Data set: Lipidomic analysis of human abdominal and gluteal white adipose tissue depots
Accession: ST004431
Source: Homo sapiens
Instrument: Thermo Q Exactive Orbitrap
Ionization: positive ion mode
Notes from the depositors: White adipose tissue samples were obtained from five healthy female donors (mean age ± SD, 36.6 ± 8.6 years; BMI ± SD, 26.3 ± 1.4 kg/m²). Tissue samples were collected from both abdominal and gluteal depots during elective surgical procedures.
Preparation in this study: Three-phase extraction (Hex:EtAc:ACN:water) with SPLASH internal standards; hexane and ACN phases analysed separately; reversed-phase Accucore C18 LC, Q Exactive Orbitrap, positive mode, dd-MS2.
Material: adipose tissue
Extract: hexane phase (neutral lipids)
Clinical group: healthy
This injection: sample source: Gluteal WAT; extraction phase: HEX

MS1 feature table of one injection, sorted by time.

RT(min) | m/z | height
0.28 | 328.8593 | 2.8e4
0.32 | 295.1911 | 3.1e4
0.32 | 253.1441 | 2.8e4
0.37 | 302.1970 | 2.9e4
0.41 | 279.1962 | 2.7e4
0.50 | 441.8277 | 3.0e4
0.50 | 853.8048 | 3.0e4
0.50 | 453.8017 | 3.0e4
0.54 | 552.3949 | 3.4e4
0.54 | 425.3675 | 2.9e4
0.54 | 252.1170 | 2.8e4
0.59 | 440.8720 | 3.3e4
0.59 | 458.8786 | 3.2e4
0.63 | 317.1157 | 3.6e4
0.63 | 867.7852 | 3.5e4
0.63 | 371.3164 | 3.0e4
0.77 | 316.2123 | 9.4e5
0.77 | 520.3340 | 9.3e5
0.77 | 430.9148 | 5.5e5
0.77 | 564.3602 | 4.5e5
0.77 | 362.9269 | 3.7e5
0.77 | 608.3865 | 3.2e5
0.77 | 652.4134 | 2.1e5
0.77 | 379.9173 | 1.2e5
0.77 | 381.2623 | 9.3e4
0.81 | 261.1124 | 1.3e6
0.81 | 273.1371 | 9.5e5
0.81 | 492.8855 | 2.1e5
0.81 | 284.1878 | 1.9e5
0.81 | 300.8960 | 1.4e5
0.81 | 560.8729 | 1.2e5
0.81 | 272.1863 | 7.5e4
0.85 | 402.2709 | 1.4e6
0.85 | 284.1711 | 1.3e6
0.85 | 270.1918 | 1.3e6
0.85 | 342.2131 | 1.3e6
0.85 | 298.1868 | 1.1e6
0.85 | 386.2394 | 1.0e6
0.85 | 312.2024 | 7.8e5
0.85 | 341.2293 | 6.0e5
0.85 | 328.2337 | 5.5e5
0.85 | 273.1679 | 5.2e5
0.85 | 430.2659 | 3.7e5
0.85 | 400.2551 | 3.5e5
0.85 | 298.2232 | 3.0e5
0.85 | 372.2601 | 2.5e5
0.85 | 300.2786 | 2.1e5
0.85 | 261.2226 | 1.8e5
0.85 | 258.2071 | 1.1e5
0.85 | 313.1643 | 9.7e4
0.85 | 279.1809 | 8.4e4
0.90 | 268.2126 | 1.0e6
0.90 | 252.2177 | 8.3e5
0.90 | 255.1578 | 5.2e5
0.90 | 299.1110 | 4.7e5
0.90 | 309.2279 | 3.7e5
0.90 | 295.2126 | 3.5e5
0.90 | 293.1967 | 1.8e5
0.90 | 310.2233 | 8.7e4
0.94 | 368.2649 | 1.1e5
0.94 | 330.1918 | 7.1e4
0.94 | 283.1547 | 5.3e4
0.94 | 328.2853 | 5.0e4
0.99 | 262.1292 | 9.3e5
0.99 | 816.5702 | 4.3e5
0.99 | 451.2315 | 2.9e5
0.99 | 474.3077 | 2.3e5
0.99 | 299.1848 | 1.7e5
0.99 | 342.3009 | 1.3e5
0.99 | 425.1356 | 1.2e5
0.99 | 279.0939 | 1.2e5
0.99 | 304.1767 | 1.0e5
0.99 | 505.8567 | 9.8e4
0.99 | 297.1703 | 9.1e4
0.99 | 251.1650 | 8.4e4
0.99 | 267.1598 | 8.3e4
0.99 | 263.1651 | 6.7e4
0.99 | 314.2332 | 6.6e4
0.99 | 549.3815 | 5.4e4
1.04 | 728.5175 | 1.4e6
1.04 | 302.3060 | 1.0e6
1.04 | 304.3006 | 9.7e5
1.04 | 772.5438 | 8.2e5
1.04 | 357.1478 | 7.6e5
1.04 | 376.3067 | 6.6e5
1.04 | 371.1636 | 5.8e5
1.04 | 414.2861 | 5.7e5
1.04 | 460.2707 | 4.6e5
1.04 | 343.2962 | 4.2e5
1.04 | 341.1967 | 4.2e5
1.04 | 326.1969 | 4.1e5
1.04 | 311.1860 | 4.0e5
1.04 | 375.3227 | 3.9e5
1.04 | 354.2284 | 3.7e5
1.04 | 288.2540 | 2.6e5
1.04 | 356.2438 | 2.6e5
1.04 | 271.1890 | 2.4e5
1.04 | 319.2850 | 2.4e5
1.04 | 258.2798 | 2.4e5
1.04 | 329.0059 | 2.4e5
